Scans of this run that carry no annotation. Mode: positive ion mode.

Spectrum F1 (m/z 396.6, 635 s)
347.5 = 1000
379.6 = 742
305.4 = 518
301.5 = 307
319.5 = 240
348.5 = 236
209.4 = 226
361.6 = 220
319.5 = 197
365.6 = 188
273.5 = 184
291.5 = 178
329.5 = 174
380.6 = 159

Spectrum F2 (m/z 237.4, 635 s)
237.4 = 1000
137.2 = 559
177.3 = 455
121.2 = 429
179.3 = 412
219.4 = 400
109.2 = 372
205.3 = 326
95.2 = 299
177.3 = 289
161.3 = 280
107.2 = 263
151.3 = 245
135.3 = 211

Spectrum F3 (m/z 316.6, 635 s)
316.6 = 1000
106.2 = 230
88.2 = 104
71.2 = 58
316.6 = 55
85.2 = 39
70.1 = 35
256.5 = 14
316.7 = 6

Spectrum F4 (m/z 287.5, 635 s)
177.3 = 1000
287.5 = 902
159.3 = 657
209.4 = 649
223.4 = 332
81.2 = 314
135.3 = 257
95.2 = 232
111.2 = 214
205.3 = 203
139.2 = 194
67.1 = 188
287.4 = 181
149.3 = 171

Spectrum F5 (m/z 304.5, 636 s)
209.4 = 1000
177.3 = 841
255.4 = 512
159.3 = 456
223.4 = 361
304.6 = 228
135.3 = 169
237.4 = 168
111.2 = 167
81.2 = 158
139.2 = 158
179.3 = 131
149.3 = 122
304.6 = 119

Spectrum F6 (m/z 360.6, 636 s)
279.4 = 1000
293.5 = 612
261.4 = 443
251.4 = 312
233.4 = 244
265.4 = 199
275.4 = 192
215.4 = 182
280.4 = 157
311.5 = 142
243.4 = 131
163.2 = 129
307.5 = 101
325.5 = 95

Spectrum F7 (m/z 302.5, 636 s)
189.4 = 1000
302.6 = 900
111.2 = 335
88.2 = 330
256.5 = 305
109.2 = 251
95.2 = 227
302.6 = 224
207.4 = 180
253.4 = 129
235.4 = 121
74.1 = 118
81.2 = 98
125.2 = 97

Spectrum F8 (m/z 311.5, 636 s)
209.3 = 1000
237.3 = 734
251.4 = 288
255.4 = 219
311.5 = 165
279.4 = 129
173.5 = 121
153.2 = 120
311.5 = 114
261.4 = 100
135.2 = 93
181.3 = 89
293.5 = 89
293.5 = 86

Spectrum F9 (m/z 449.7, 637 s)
417.6 = 1000
449.7 = 663
399.6 = 223
449.7 = 221
173.3 = 207
285.4 = 180
331.5 = 174
418.6 = 172
433.7 = 165
415.6 = 162
173.5 = 157
401.6 = 147
449.6 = 135
401.6 = 132

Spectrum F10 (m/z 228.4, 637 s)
95.2 = 1000
173.5 = 552
81.2 = 477
175.3 = 471
55.1 = 446
109.2 = 423
67.1 = 420
228.5 = 363
83.2 = 298
133.2 = 238
193.3 = 232
143.1 = 221
126.1 = 217
97.2 = 210

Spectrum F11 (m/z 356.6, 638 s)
90.1 = 1000
242.4 = 661
95.2 = 444
189.3 = 333
282.5 = 302
249.4 = 291
173.5 = 255
307.5 = 242
125.2 = 220
338.6 = 216
107.2 = 214
123.2 = 188
93.2 = 177
356.7 = 175

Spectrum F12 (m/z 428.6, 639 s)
428.6 = 1000
372.5 = 238
316.4 = 68
373.5 = 42
288.4 = 40
289.4 = 36
273.3 = 35
329.4 = 12
385.5 = 12
428.7 = 7
246.3 = 5

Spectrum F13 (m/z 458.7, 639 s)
458.8 = 1000
173.5 = 429
409.6 = 389
270.5 = 379
215.3 = 326
391.6 = 303
377.5 = 229
458.7 = 212
349.5 = 192
391.6 = 191
381.6 = 180
409.6 = 171
179.3 = 165
173.3 = 164

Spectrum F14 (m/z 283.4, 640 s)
283.4 = 1000
265.4 = 680
269.4 = 131
149.2 = 106
251.4 = 81
181.3 = 66
173.5 = 61
195.4 = 60
95.2 = 57
111.2 = 56
121.2 = 55
223.4 = 45
81.2 = 40
121.2 = 40

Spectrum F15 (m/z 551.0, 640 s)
551.0 = 1000
532.9 = 107
173.5 = 77
533.9 = 52
444.8 = 38
501.7 = 31
462.8 = 30
533.8 = 29
497.7 = 29
483.7 = 27
445.8 = 26
483.7 = 24
515.7 = 24
515.8 = 22

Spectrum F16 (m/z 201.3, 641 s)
186.3 = 1000
201.3 = 975
81.2 = 534
95.2 = 462
201.3 = 298
137.3 = 230
55.1 = 171
159.3 = 168
201.4 = 166
119.2 = 163
147.3 = 153
123.2 = 135
67.1 = 134
83.2 = 131

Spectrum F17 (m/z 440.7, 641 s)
145.2 = 1000
73.1 = 654
391.6 = 230
331.5 = 120
423.6 = 115
345.5 = 107
440.7 = 107
391.6 = 103
405.6 = 101
405.6 = 96
423.7 = 88
313.5 = 80
87.1 = 79
373.6 = 76

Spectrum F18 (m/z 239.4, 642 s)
239.4 = 1000
207.3 = 573
57.1 = 525
211.4 = 516
179.3 = 445
221.4 = 326
161.3 = 262
121.2 = 249
189.3 = 228
119.2 = 226
95.2 = 209
95.1 = 203
93.2 = 193
175.3 = 181

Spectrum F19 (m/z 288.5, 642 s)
239.4 = 1000
211.4 = 362
288.6 = 212
57.1 = 97
221.4 = 90
121.2 = 62
175.3 = 61
139.2 = 54
240.4 = 45
193.4 = 35
106.2 = 33
109.2 = 31
95.2 = 30
81.2 = 25

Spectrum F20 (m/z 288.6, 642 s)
239.4 = 1000
211.4 = 407
288.6 = 344
240.4 = 146
57.1 = 118
175.3 = 78
221.4 = 76
139.2 = 68
121.2 = 64
106.2 = 59
212.4 = 57
203.3 = 38
193.4 = 36
147.3 = 35

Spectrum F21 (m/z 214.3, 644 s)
102.1 = 1000
214.3 = 491
57.1 = 291
71.2 = 187
214.5 = 47
173.5 = 33

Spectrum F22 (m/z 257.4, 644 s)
207.3 = 1000
179.3 = 604
161.3 = 455
239.4 = 274
189.3 = 237
225.4 = 154
147.3 = 147
119.2 = 141
243.4 = 134
105.2 = 130
216.3 = 129
95.2 = 119
133.2 = 116
104.1 = 110

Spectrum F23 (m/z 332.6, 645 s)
251.4 = 1000
201.4 = 678
219.4 = 630
81.2 = 351
237.4 = 345
265.4 = 340
95.2 = 320
109.2 = 279
297.5 = 233
121.2 = 229
139.2 = 229
135.3 = 202
247.4 = 179
67.1 = 177

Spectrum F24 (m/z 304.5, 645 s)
241.4 = 1000
223.4 = 608
255.4 = 509
153.3 = 387
205.3 = 336
304.6 = 204
177.3 = 172
91.1 = 92
187.3 = 79
195.3 = 76
113.2 = 75
125.2 = 72
97.2 = 72
159.3 = 61

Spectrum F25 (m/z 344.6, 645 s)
277.5 = 1000
344.7 = 374
95.1 = 349
295.5 = 327
249.4 = 316
109.2 = 230
309.5 = 217
270.5 = 188
101.2 = 159
231.4 = 151
213.4 = 140
278.5 = 138
327.5 = 126
235.4 = 121

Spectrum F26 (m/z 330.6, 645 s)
263.4 = 1000
281.5 = 782
235.4 = 332
245.4 = 203
330.6 = 164
201.3 = 163
111.2 = 152
227.4 = 149
173.5 = 146
125.2 = 121
99.1 = 116
149.2 = 112
151.3 = 109
95.2 = 107

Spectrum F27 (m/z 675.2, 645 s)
117.2 = 1000
175.3 = 589
675.2 = 328
233.4 = 321
658.1 = 216
173.5 = 163
291.5 = 130
115.2 = 121
659.1 = 91
349.6 = 72
118.2 = 70
158.3 = 66
272.6 = 57
407.7 = 56

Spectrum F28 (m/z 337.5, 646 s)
337.5 = 1000
320.5 = 109
173.5 = 108
305.5 = 97
196.4 = 85
337.5 = 83
277.5 = 72
109.2 = 70
81.2 = 66
95.2 = 64
171.3 = 61
157.3 = 57
121.2 = 56
287.4 = 53

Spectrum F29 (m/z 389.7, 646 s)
327.6 = 1000
69.1 = 471
389.6 = 440
95.2 = 394
83.2 = 365
81.2 = 323
109.2 = 301
389.7 = 291
263.5 = 268
119.2 = 261
389.6 = 260
245.5 = 259
137.2 = 240
328.6 = 203

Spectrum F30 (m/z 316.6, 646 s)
316.6 = 1000
106.2 = 233
88.2 = 106
70.1 = 41
71.2 = 33
85.2 = 20
298.6 = 12
316.7 = 7

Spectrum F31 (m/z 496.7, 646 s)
288.4 = 1000
496.7 = 978
273.3 = 820
405.5 = 477
289.4 = 183
447.6 = 153
274.3 = 135
479.7 = 132
461.7 = 118
406.5 = 110
461.7 = 91
415.6 = 83
429.7 = 79
429.6 = 76

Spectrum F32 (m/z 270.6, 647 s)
62.1 = 1000
57.1 = 726
71.2 = 424
85.2 = 202
237.4 = 169
173.5 = 120
240.4 = 104
163.3 = 68
222.4 = 68
111.2 = 67
191.3 = 66
213.3 = 65
205.3 = 58
227.4 = 56

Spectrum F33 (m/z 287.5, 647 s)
241.4 = 1000
153.3 = 644
223.4 = 614
205.3 = 446
177.3 = 263
97.2 = 182
135.3 = 130
187.3 = 123
113.2 = 122
125.2 = 118
287.4 = 115
81.2 = 104
195.3 = 104
255.4 = 104

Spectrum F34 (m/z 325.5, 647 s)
261.4 = 1000
293.5 = 437
275.4 = 380
95.2 = 308
215.4 = 306
137.2 = 300
131.2 = 277
247.4 = 270
325.5 = 268
123.2 = 264
197.3 = 254
243.4 = 252
119.2 = 227
107.2 = 223

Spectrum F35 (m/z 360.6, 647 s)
261.4 = 1000
293.5 = 523
262.4 = 159
279.4 = 133
294.5 = 95
325.5 = 82
311.5 = 73
233.4 = 70
243.4 = 56
125.2 = 56
251.4 = 55
360.7 = 53
329.5 = 50
215.4 = 49

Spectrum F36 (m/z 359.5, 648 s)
261.4 = 1000
293.5 = 591
359.5 = 165
299.5 = 126
279.4 = 113
173.5 = 106
325.5 = 98
233.4 = 82
243.4 = 74
311.5 = 72
95.2 = 61
359.5 = 60
149.2 = 60
251.4 = 59

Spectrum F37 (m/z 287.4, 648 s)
241.4 = 1000
223.4 = 709
153.3 = 701
205.3 = 554
177.3 = 321
287.4 = 234
187.3 = 213
97.2 = 179
81.2 = 158
135.3 = 157
159.3 = 156
113.2 = 152
93.2 = 140
95.2 = 127

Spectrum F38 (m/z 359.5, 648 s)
261.4 = 1000
359.5 = 572
293.5 = 551
173.5 = 318
299.5 = 306
327.5 = 254
359.6 = 237
121.2 = 221
292.5 = 203
279.4 = 179
95.2 = 160
285.4 = 154
251.4 = 142
197.3 = 136

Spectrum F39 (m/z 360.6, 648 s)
261.4 = 1000
293.5 = 524
279.4 = 224
233.4 = 147
251.4 = 127
325.5 = 107
311.5 = 107
343.5 = 101
149.2 = 88
109.2 = 88
243.4 = 78
262.4 = 77
215.4 = 76
125.2 = 73

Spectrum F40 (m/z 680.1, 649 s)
680.1 = 1000
173.5 = 175
664.1 = 33
680.1 = 30
121.2 = 28
495.8 = 24
133.2 = 23
288.6 = 22
242.5 = 21
464.8 = 18
163.2 = 18
129.8 = 18
331.4 = 17
249.5 = 17

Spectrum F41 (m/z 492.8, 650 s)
492.8 = 1000
302.6 = 624
284.6 = 561
474.8 = 139
475.7 = 137
285.6 = 129
367.7 = 119
326.6 = 118
456.8 = 114
173.5 = 113
303.6 = 113
457.7 = 105
492.7 = 102
443.6 = 93

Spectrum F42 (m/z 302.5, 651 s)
253.4 = 1000
189.4 = 224
225.4 = 119
95.2 = 84
111.2 = 80
302.6 = 61
207.4 = 58
254.4 = 51
133.2 = 50
173.5 = 49
81.2 = 47
123.2 = 46
135.3 = 45
97.2 = 44

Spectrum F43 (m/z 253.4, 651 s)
253.4 = 1000
225.4 = 227
81.2 = 172
93.2 = 145
95.2 = 140
133.2 = 110
198.3 = 107
211.4 = 102
107.2 = 91
123.2 = 90
221.4 = 87
67.1 = 84
123.2 = 81
71.1 = 76

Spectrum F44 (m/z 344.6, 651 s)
277.5 = 1000
295.5 = 747
139.2 = 527
249.4 = 482
259.4 = 401
151.2 = 384
123.2 = 314
313.5 = 273
309.5 = 265
231.4 = 262
95.2 = 226
107.2 = 218
109.2 = 201
285.4 = 192

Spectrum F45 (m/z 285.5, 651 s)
253.4 = 1000
285.5 = 787
249.4 = 486
221.4 = 277
175.3 = 171
225.4 = 171
95.2 = 159
119.2 = 154
133.2 = 149
81.2 = 138
93.2 = 129
109.2 = 122
267.5 = 121
203.3 = 118

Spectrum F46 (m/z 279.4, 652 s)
279.4 = 1000
219.3 = 408
219.4 = 191
279.4 = 172
261.4 = 76
251.4 = 69
151.2 = 48
173.5 = 47
57.1 = 41
279.5 = 39
95.2 = 31
89.1 = 31
81.2 = 30
233.4 = 30

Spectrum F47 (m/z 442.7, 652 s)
393.6 = 1000
361.5 = 614
173.5 = 603
401.6 = 572
315.5 = 567
375.6 = 466
407.6 = 423
333.5 = 417
347.5 = 390
442.8 = 378
442.7 = 367
343.5 = 300
301.4 = 278
283.4 = 259

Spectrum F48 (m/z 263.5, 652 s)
89.1 = 1000
151.2 = 500
57.1 = 442
71.2 = 395
133.2 = 123
130.2 = 98
107.2 = 49
173.5 = 27
263.4 = 24

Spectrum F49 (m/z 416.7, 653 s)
317.5 = 1000
349.5 = 406
275.4 = 263
219.4 = 245
289.5 = 168
367.5 = 150
367.6 = 149
416.6 = 143
318.5 = 128
335.5 = 120
121.2 = 115
109.2 = 113
375.6 = 102
350.6 = 99

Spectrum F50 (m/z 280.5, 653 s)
151.2 = 1000
89.1 = 646
71.2 = 254
57.1 = 214
133.2 = 129
280.4 = 66
263.5 = 63
130.2 = 61
107.2 = 40
249.4 = 36
239.4 = 28
280.4 = 21

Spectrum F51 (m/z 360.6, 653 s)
279.4 = 1000
251.4 = 548
280.4 = 168
223.4 = 104
293.5 = 101
311.5 = 98
360.7 = 90
233.4 = 87
252.4 = 67
261.4 = 60
283.4 = 56
343.5 = 55
329.5 = 49
287.4 = 48

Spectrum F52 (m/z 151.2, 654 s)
98.6 = 1000
89.1 = 921
114.1 = 708
87.1 = 679
89.6 = 548
110.1 = 368
78.1 = 306
151.3 = 169
81.2 = 121
110.2 = 111
67.1 = 107
95.2 = 103
132.1 = 91
123.2 = 89

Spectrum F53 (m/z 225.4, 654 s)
161.3 = 1000
225.4 = 998
95.2 = 965
81.2 = 749
118.1 = 630
119.2 = 519
147.3 = 417
123.2 = 404
189.3 = 401
179.3 = 372
171.3 = 357
55.1 = 346
105.2 = 343
93.2 = 332

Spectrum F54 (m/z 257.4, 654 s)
243.4 = 1000
161.3 = 553
179.3 = 330
189.3 = 258
95.2 = 238
207.3 = 232
171.3 = 163
81.2 = 148
119.2 = 143
123.2 = 131
133.2 = 115
147.3 = 96
105.2 = 93
137.3 = 90

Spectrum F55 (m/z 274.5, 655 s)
243.4 = 1000
207.3 = 460
161.3 = 427
225.4 = 350
179.3 = 314
239.4 = 244
189.3 = 191
274.5 = 155
95.2 = 129
257.4 = 101
171.3 = 85
81.2 = 83
133.2 = 77
119.2 = 71

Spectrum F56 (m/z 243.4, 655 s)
243.4 = 1000
161.3 = 959
179.3 = 594
95.2 = 480
225.4 = 374
189.3 = 368
81.2 = 297
171.3 = 292
119.2 = 272
133.2 = 241
123.2 = 217
207.3 = 201
137.3 = 185
105.2 = 170

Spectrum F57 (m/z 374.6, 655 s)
247.4 = 1000
293.5 = 403
229.4 = 328
275.4 = 230
187.3 = 224
261.4 = 217
325.5 = 209
248.4 = 182
307.5 = 137
211.4 = 125
257.4 = 106
95.2 = 92
111.2 = 88
167.3 = 81

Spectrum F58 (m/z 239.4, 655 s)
207.3 = 1000
179.3 = 617
239.4 = 550
161.3 = 352
165.3 = 346
123.2 = 324
57.1 = 315
193.4 = 309
221.4 = 286
95.2 = 271
119.2 = 264
93.2 = 251
85.1 = 250
189.3 = 231

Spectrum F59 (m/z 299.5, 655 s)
249.4 = 1000
281.5 = 414
258.5 = 377
207.3 = 345
57.1 = 214
58.1 = 106
165.3 = 92
250.4 = 47
165.3 = 38
193.3 = 30
299.5 = 29
189.3 = 28
211.3 = 27
282.5 = 25

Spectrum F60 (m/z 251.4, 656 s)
219.4 = 1000
173.3 = 521
145.2 = 144
191.3 = 142
131.2 = 121
251.4 = 50
119.2 = 45
59.1 = 44
107.2 = 31
67.1 = 28
121.2 = 28
81.2 = 28
147.3 = 27
95.2 = 27

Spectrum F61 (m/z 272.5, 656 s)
240.4 = 1000
272.6 = 856
177.3 = 182
194.4 = 178
95.2 = 170
222.4 = 123
121.2 = 115
57.1 = 111
69.1 = 103
81.2 = 99
195.4 = 96
97.2 = 86
135.3 = 71
109.2 = 69

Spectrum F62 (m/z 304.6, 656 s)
91.1 = 1000
92.1 = 861
213.5 = 666
214.5 = 517
58.1 = 485
93.2 = 217
89.1 = 210
59.1 = 165
289.5 = 134
195.3 = 127
137.2 = 124
219.4 = 116
212.4 = 100
133.2 = 97

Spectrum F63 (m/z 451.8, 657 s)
268.5 = 1000
451.8 = 174
269.5 = 137
403.6 = 20

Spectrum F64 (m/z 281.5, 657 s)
249.4 = 1000
207.3 = 532
57.1 = 208
281.5 = 170
165.3 = 100
221.4 = 69
189.3 = 69
89.1 = 65
165.3 = 62
151.2 = 51
95.2 = 46
263.5 = 45
71.2 = 41
123.2 = 39

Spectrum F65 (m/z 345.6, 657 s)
279.4 = 1000
345.5 = 773
315.5 = 697
277.5 = 565
295.5 = 460
173.5 = 450
345.5 = 438
121.2 = 400
247.4 = 398
296.5 = 389
95.2 = 370
85.2 = 350
219.4 = 340
109.2 = 325

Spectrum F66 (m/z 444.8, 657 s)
444.8 = 1000
270.5 = 476
201.3 = 342
173.5 = 127
444.8 = 123
444.6 = 109
427.6 = 98
169.3 = 88
377.6 = 86
165.3 = 85
109.2 = 85
95.2 = 84
413.6 = 81
444.7 = 79

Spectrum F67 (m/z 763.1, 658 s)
501.7 = 1000
483.7 = 979
455.7 = 478
502.7 = 476
473.7 = 460
465.7 = 394
763.1 = 324
484.7 = 321
173.5 = 283
456.7 = 185
474.7 = 150
746.1 = 126
437.7 = 125
453.7 = 124

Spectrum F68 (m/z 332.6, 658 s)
332.6 = 1000
284.6 = 323
251.4 = 288
237.4 = 258
283.5 = 201
265.4 = 186
201.4 = 168
219.4 = 164
121.2 = 143
95.2 = 141
81.2 = 132
109.2 = 126
135.3 = 118
123.2 = 91

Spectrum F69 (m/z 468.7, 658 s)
184.3 = 1000
419.6 = 283
173.5 = 205
433.7 = 165
451.7 = 134
401.6 = 108
359.5 = 101
387.6 = 98
419.6 = 94
341.5 = 90
468.8 = 87
373.6 = 86
391.6 = 81
433.7 = 80

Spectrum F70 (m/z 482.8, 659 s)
271.5 = 1000
433.7 = 491
433.6 = 335
447.7 = 302
415.6 = 236
465.7 = 217
465.7 = 215
283.5 = 195
119.2 = 182
447.6 = 177
163.2 = 177
89.1 = 168
387.6 = 163
195.3 = 146

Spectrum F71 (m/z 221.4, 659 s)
221.4 = 1000
161.3 = 362
173.5 = 331
133.2 = 215
120.2 = 215
119.2 = 183
151.2 = 156
105.2 = 150
175.3 = 138
161.3 = 106
123.2 = 100
203.3 = 90
57.0 = 86
221.3 = 86

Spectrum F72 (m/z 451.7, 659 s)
268.5 = 1000
451.8 = 178
451.7 = 148
269.5 = 122
173.5 = 91
417.6 = 80
403.6 = 80
403.6 = 72
435.7 = 68
104.2 = 64
435.6 = 64
333.5 = 63
451.7 = 60
343.5 = 43

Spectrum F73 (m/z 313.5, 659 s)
109.2 = 1000
123.2 = 394
95.2 = 283
231.4 = 262
151.3 = 234
83.2 = 225
135.3 = 207
149.3 = 206
69.1 = 199
107.2 = 176
81.2 = 175
249.5 = 159
125.2 = 158
295.5 = 158

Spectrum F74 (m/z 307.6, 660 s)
89.1 = 1000
71.2 = 530
133.2 = 293
195.3 = 247
307.5 = 211
307.6 = 163
275.4 = 107
307.5 = 90
173.5 = 85
95.2 = 82
289.5 = 81
121.2 = 80
69.1 = 76
177.3 = 75

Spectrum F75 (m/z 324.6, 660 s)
89.1 = 1000
307.6 = 799
293.5 = 481
261.4 = 440
71.2 = 429
195.3 = 380
133.2 = 323
172.3 = 206
251.4 = 144
109.2 = 143
173.5 = 143
155.3 = 140
265.4 = 138
275.4 = 133

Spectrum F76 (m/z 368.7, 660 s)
288.6 = 1000
368.6 = 630
89.1 = 436
351.6 = 279
133.2 = 217
289.6 = 198
71.2 = 160
270.5 = 113
319.5 = 106
239.4 = 91
291.4 = 62
163.2 = 60
351.5 = 60
352.6 = 59

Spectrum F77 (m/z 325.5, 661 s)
261.4 = 1000
293.5 = 801
233.4 = 326
215.4 = 289
251.4 = 259
125.2 = 196
95.1 = 195
95.2 = 183
219.4 = 182
81.2 = 171
275.4 = 133
265.4 = 130
137.2 = 126
159.3 = 126

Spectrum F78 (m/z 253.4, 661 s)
253.4 = 1000
175.3 = 280
198.3 = 230
221.4 = 230
57.1 = 197
133.2 = 176
225.4 = 174
95.2 = 158
107.2 = 156
119.2 = 156
121.2 = 153
81.2 = 152
173.5 = 141
93.2 = 122

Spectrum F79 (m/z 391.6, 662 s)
149.2 = 1000
391.6 = 310
391.6 = 156
71.2 = 137
173.3 = 135
373.6 = 130
315.5 = 123
343.5 = 121
359.5 = 121
299.5 = 114
167.2 = 110
313.5 = 108
391.6 = 107
135.2 = 97

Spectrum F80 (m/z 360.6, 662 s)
261.4 = 1000
293.5 = 799
251.4 = 357
294.5 = 161
279.4 = 161
262.4 = 149
219.4 = 135
325.5 = 107
311.5 = 87
233.4 = 82
329.5 = 76
123.2 = 73
237.4 = 68
141.2 = 54

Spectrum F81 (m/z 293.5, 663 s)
261.4 = 1000
293.5 = 485
215.4 = 394
233.4 = 313
219.4 = 240
81.2 = 154
95.2 = 154
121.2 = 131
173.3 = 108
293.5 = 104
95.1 = 103
135.2 = 102
147.2 = 102
275.5 = 101

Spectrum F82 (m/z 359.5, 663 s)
261.4 = 1000
293.5 = 837
251.4 = 346
279.4 = 178
219.4 = 155
311.5 = 121
325.5 = 117
233.4 = 116
329.5 = 112
292.5 = 98
359.5 = 96
123.2 = 84
95.2 = 70
237.4 = 70

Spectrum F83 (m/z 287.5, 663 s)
241.4 = 1000
167.3 = 410
111.2 = 295
195.3 = 253
223.4 = 222
205.3 = 184
149.3 = 129
81.2 = 124
95.2 = 96
177.3 = 88
159.3 = 85
107.2 = 79
83.1 = 71
255.4 = 71

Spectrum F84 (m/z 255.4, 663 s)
167.3 = 1000
111.2 = 962
223.4 = 574
241.4 = 536
195.3 = 492
83.1 = 335
149.3 = 306
81.2 = 281
205.3 = 265
95.2 = 251
177.3 = 225
159.3 = 219
107.2 = 219
93.2 = 204

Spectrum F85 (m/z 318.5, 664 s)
191.3 = 1000
223.4 = 935
173.3 = 898
95.2 = 198
269.4 = 180
81.2 = 157
149.3 = 131
237.4 = 125
193.4 = 108
251.4 = 105
219.4 = 102
125.2 = 101
131.2 = 95
224.4 = 90

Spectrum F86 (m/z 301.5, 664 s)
173.3 = 1000
191.3 = 939
223.4 = 570
95.2 = 350
81.2 = 272
107.2 = 176
131.2 = 174
149.3 = 166
109.2 = 143
67.1 = 125
219.4 = 110
147.3 = 102
125.2 = 89
163.3 = 83

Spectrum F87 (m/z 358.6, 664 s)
358.7 = 1000
291.5 = 612
87.1 = 439
263.5 = 251
309.5 = 234
298.6 = 195
88.2 = 189
95.2 = 187
299.5 = 158
327.5 = 132
137.2 = 123
273.5 = 122
245.4 = 115
109.2 = 114

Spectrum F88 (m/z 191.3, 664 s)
191.3 = 1000
173.3 = 428
131.2 = 314
135.3 = 294
191.3 = 239
107.2 = 230
93.2 = 208
105.2 = 193
91.1 = 189
121.2 = 183
191.4 = 152
119.2 = 143
173.5 = 131
133.2 = 128

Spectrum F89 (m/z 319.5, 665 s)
192.3 = 1000
224.4 = 958
174.3 = 792
279.4 = 445
173.3 = 300
270.4 = 293
191.3 = 255
319.5 = 228
95.2 = 202
81.2 = 193
238.4 = 185
223.4 = 167
302.5 = 123
252.4 = 121

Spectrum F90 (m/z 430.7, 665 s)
331.5 = 1000
363.6 = 571
173.5 = 437
430.7 = 349
381.6 = 278
303.5 = 235
349.5 = 233
389.6 = 223
430.6 = 196
413.6 = 181
332.5 = 178
289.4 = 176
177.3 = 164
133.2 = 162

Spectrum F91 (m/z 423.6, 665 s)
423.6 = 1000
173.5 = 146
423.7 = 136
375.6 = 132
407.6 = 98
163.2 = 91
347.5 = 80
389.6 = 73
357.5 = 71
389.6 = 68
315.5 = 59
329.5 = 59
121.2 = 56
391.6 = 55

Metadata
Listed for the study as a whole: Synechococcus, environmental samples
MS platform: Orbitrap ID-X
Sample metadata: method: Orbitrap ID-X, positive mode, MS2; extract: PPL solid-phase extraction
Study: DOM Interlab-LCMS 2021 - lab13
